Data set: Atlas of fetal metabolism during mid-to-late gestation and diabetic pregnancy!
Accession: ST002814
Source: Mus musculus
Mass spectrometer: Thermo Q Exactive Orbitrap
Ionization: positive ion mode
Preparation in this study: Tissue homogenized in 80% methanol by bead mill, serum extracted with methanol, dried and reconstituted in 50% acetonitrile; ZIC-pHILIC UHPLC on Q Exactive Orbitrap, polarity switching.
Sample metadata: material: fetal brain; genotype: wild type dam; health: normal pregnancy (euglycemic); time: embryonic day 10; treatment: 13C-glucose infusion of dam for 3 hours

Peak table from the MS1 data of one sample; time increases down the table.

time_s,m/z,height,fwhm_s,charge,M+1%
1406,136.1120,1.3e4,35,-,-
1406,113.0599,3.9e3,22,-,-
1410,193.1698,4.3e3,18,-,-
1413,212.0802,7.8e3,22,-,-
1413,151.0323,6.2e3,22,-,-
1413,298.3460,5.1e3,47,-,-
1413,371.0283,4.4e3,72,-,-
1421,270.3147,6.9e3,40,-,-
1421,170.0810,4.4e3,25,-,-
1421,361.2111,3.3e3,26,-,-
1424,184.0728,6.1e3,104,-,-
1424,392.9590,3.9e3,54,-,-
1428,242.2836,2.1e4,54,-,-
1428,196.0126,1.3e4,151,-,-
1428,219.1488,1.1e4,64,-,-
1428,179.1064,3.8e3,54,-,-
1432,178.9860,3.4e4,172,-,-
1432,214.2524,2.0e4,61,-,-
1432,207.0173,1.0e4,159,-,-
1432,295.9720,6.3e3,243,-,-
1432,285.1799,4.8e3,122,-,-
1432,212.0242,4.5e3,83,-,-
1432,216.9789,4.1e3,65,-,-
1432,241.1791,3.9e3,47,-,-
1435,194.9971,2.4e4,173,-,-
1435,180.9814,1.3e4,186,-,-
1435,181.9968,8.3e3,155,-,-
1435,500.8886,3.6e3,47,-,-
1435,148.0965,3.5e3,54,-,-
1442,171.1201,6.2e3,40,-,-
1442,239.2363,5.1e3,119,-,-
1446,193.0017,6.4e4,158,1,7
1446,198.0079,5.2e3,90,-,-
1450,169.0016,9.0e3,162,-,-
1450,244.2628,5.2e3,25,-,-
1450,149.0596,4.3e3,54,-,-
1450,196.9948,3.6e3,50,-,-
1453,212.0143,2.6e4,25,-,-
1453,212.1265,1.6e4,43,-,-
1457,526.4300,4.2e3,76,-,-
1457,241.2158,3.9e3,58,-,-
1457,226.1220,3.7e3,29,-,-
1457,306.2993,3.2e3,29,-,-
1464,468.3881,4.0e3,90,-,-
1464,215.1572,3.9e3,47,-,-
1464,452.3936,3.5e3,47,-,-
1464,162.0911,3.3e3,25,-,-
1467,212.0591,1.1e4,29,-,-
1467,171.0886,5.1e3,54,-,-
1467,361.2113,3.8e3,51,-,-
1467,123.1169,3.6e3,22,-,-
1467,214.1430,3.1e3,25,-,-
1471,447.3458,4.4e3,69,-,-
1471,344.2262,3.4e3,40,-,-
1479,225.1840,4.5e3,72,-,-
1482,241.1791,3.7e3,29,-,-
1489,258.2786,6.0e3,80,-,-
1489,364.3410,3.6e3,33,-,-
1493,294.1327,3.6e3,25,-,-
1493,241.2159,3.5e3,22,-,-
1493,195.1131,3.5e3,47,-,-
1497,227.1635,4.6e3,134,-,-
1497,140.0704,4.5e3,119,-,-
1497,139.0864,3.3e3,36,-,-
1500,324.1434,4.6e3,134,-,-
1500,231.1584,4.6e3,108,-,-
1500,115.0949,4.1e3,58,-,-
1500,137.0707,4.1e3,54,-,-
1500,180.1129,3.9e3,33,-,-
1508,194.1538,7.5e3,79,-,-
1508,171.1193,6.3e3,64,-,-
1508,462.1450,3.7e3,119,-,-
1508,159.0650,3.5e3,40,-,-
1511,239.0405,5.7e3,61,-,-
1511,171.1022,5.5e3,25,-,-
1511,104.0428,5.5e3,36,-,-
1511,245.2103,4.2e3,94,-,-
1515,230.2474,7.0e4,43,1,17
1515,304.2991,1.5e4,54,-,-
1515,171.1711,1.2e4,51,-,-
1515,393.2847,5.0e3,236,-,-
1515,104.0989,4.6e3,51,-,-
1515,241.1441,4.3e3,83,-,-
1518,239.1285,5.1e3,187,-,-
1518,319.1655,4.7e3,83,-,-
1518,299.1597,3.6e3,32,-,-
1522,212.0606,2.9e4,21,-,-
1522,199.0965,4.1e3,75,-,-
1522,204.0863,3.7e3,51,-,-
1525,209.1532,4.6e3,155,-,-
1525,167.0815,4.6e3,168,-,-
1525,215.1386,4.5e3,86,-,-
1525,193.1432,3.4e3,47,-,-
1529,315.1485,6.6e3,243,-,-
1533,212.1269,2.4e4,39,-,-
1533,409.2434,7.4e3,249,-,-
1533,139.0752,4.4e3,85,-,-
1533,119.0857,4.1e3,61,-,-
1536,171.1202,7.8e3,61,-,-
1536,178.1152,4.4e3,115,-,-
1536,452.3934,4.3e3,110,-,-
1536,148.0965,4.3e3,96,-,-
1536,149.0596,4.2e3,14,-,-
1536,154.1224,3.9e3,29,-,-
1536,222.1485,3.8e3,29,-,-
1536,344.0335,3.8e3,57,-,-
1540,212.1784,3.6e4,39,-,-
1540,526.4300,5.3e3,61,-,-
1540,226.1220,4.6e3,43,-,-
1540,225.1842,4.4e3,43,-,-
1540,192.1382,4.3e3,28,-,-
1540,270.2786,4.2e3,29,-,-
1543,202.2162,2.7e4,39,-,-
1543,327.0770,6.7e3,68,-,-
1543,257.2213,4.9e3,207,-,-
1543,287.2209,4.6e3,105,-,-
1543,260.1485,4.3e3,36,-,-
1547,212.0099,2.2e4,25,-,-
1547,228.2681,8.8e3,75,-,-
1547,341.2173,5.1e3,141,-,-
1547,164.1280,4.5e3,215,-,-
1547,230.2106,4.2e3,57,-,-
1547,170.0811,4.2e3,171,-,-
1547,371.0286,3.5e3,25,-,-
1551,212.0636,2.4e4,53,-,-
1551,198.1488,4.4e3,124,-,-
1551,164.1361,4.2e3,86,-,-
1551,168.1018,4.2e3,61,-,-
1551,124.0393,3.9e3,53,-,-
1554,347.1953,4.0e3,50,-,-
1557,212.0687,7.2e3,39,-,-
1557,171.1049,6.1e3,158,-,-
1557,319.1657,4.5e3,120,-,-
1557,234.0898,3.6e3,43,-,-
1561,254.1494,4.5e3,25,-,-
1561,242.1746,4.4e3,68,-,-
1561,195.1131,4.4e3,68,-,-
1561,177.0855,4.4e3,148,-,-
1561,447.3458,4.2e3,111,-,-
1561,309.1800,4.1e3,126,-,-
1561,112.0507,3.9e3,39,-,-
1561,187.1438,3.6e3,28,-,-
1565,201.1482,4.8e3,187,-,-
1568,342.1691,4.8e3,169,-,-
1568,219.1950,4.8e3,211,-,-
1568,294.1326,4.6e3,53,-,-
1568,152.0702,4.4e3,21,-,-
1572,171.1375,2.1e4,82,-,-
1572,213.1954,6.1e3,67,-,-
1572,171.1062,5.3e3,25,-,-
1572,204.0861,4.2e3,18,-,-
1572,331.1853,3.7e3,36,-,-
1579,174.1849,6.1e3,50,-,-
1579,241.1791,4.0e3,25,-,-
1583,212.1781,4.2e4,18,-,-
1583,462.1453,4.0e3,32,-,-
1583,180.1129,3.6e3,42,-,-
1586,158.1901,5.0e4,67,1,11
1586,200.2369,1.1e4,78,-,-
1586,214.2163,6.4e3,57,-,-
1586,240.1351,5.0e3,150,-,-
1586,239.0407,4.5e3,98,-,-
1586,192.1594,3.8e3,39,-,-
1586,192.1382,3.7e3,28,-,-
1590,186.2214,3.8e4,139,1,15
1590,194.1541,6.8e3,46,-,-
1590,171.1044,6.0e3,70,-,-
1590,238.1991,3.9e3,46,-,-
1593,287.2211,4.1e3,42,-,-
1597,212.1752,4.4e4,25,-,-
1597,370.1851,4.5e3,236,-,-
1597,140.0704,4.5e3,81,-,-
1597,196.1329,4.0e3,45,-,-
1597,154.1224,3.7e3,42,-,-
1600,299.1596,4.6e3,35,-,-
1600,262.9427,3.8e3,42,-,-
1604,212.0148,3.6e4,17,-,-
1607,212.1786,3.5e4,17,-,-
1607,243.1948,4.7e3,225,-,-
1607,324.1433,4.0e3,17,-,-
1610,327.0770,5.2e3,56,-,-
1610,424.3621,4.6e3,235,-,-
1610,225.1844,4.2e3,74,-,-
1614,251.1270,4.7e3,196,-,-
1614,143.0701,4.3e3,229,-,-
1614,139.0752,4.3e3,28,-,-
1614,241.2159,4.2e3,80,-,-
1614,260.1486,3.8e3,49,-,-
1617,241.1445,4.7e3,63,-,-
1617,153.0505,4.4e3,56,-,-
1617,232.1903,4.1e3,38,-,-
1617,380.1903,3.9e3,38,-,-
1621,212.1375,1.2e4,134,-,-
1621,343.2048,4.6e3,174,-,-
1621,199.0965,4.2e3,45,-,-
1624,212.1316,1.9e4,28,-,-
1624,342.1690,4.9e3,52,-,-
1624,422.1833,4.7e3,52,-,-
1624,231.1585,4.3e3,42,-,-
1624,462.1451,4.3e3,35,-,-
1628,344.0339,4.4e3,17,-,-
1631,91.0547,5.8e3,56,-,-
1635,268.1032,4.8e3,110,-,-
1635,167.0814,4.4e3,28,-,-
1635,194.1289,4.2e3,124,-,-
1638,171.1738,7.6e3,39,-,-
1638,468.3881,4.7e3,99,-,-
1638,241.1793,4.4e3,52,-,-
1642,452.3935,4.7e3,39,-,-
1642,199.1074,3.9e3,25,-,-
1646,171.1375,1.9e4,35,-,-
1646,171.0897,5.8e3,25,-,-
1649,224.0910,5.0e3,21,-,-
1649,166.0497,4.5e3,25,-,-
1649,143.0701,4.0e3,28,-,-
1649,278.0836,3.9e3,24,-,-
1649,486.2801,3.9e3,28,-,-
1649,184.0966,3.9e3,25,-,-
1653,239.2365,5.3e3,120,-,-
1653,216.2319,5.0e3,28,-,-
1653,156.9904,4.8e3,21,-,-
1653,210.0717,4.0e3,59,-,-
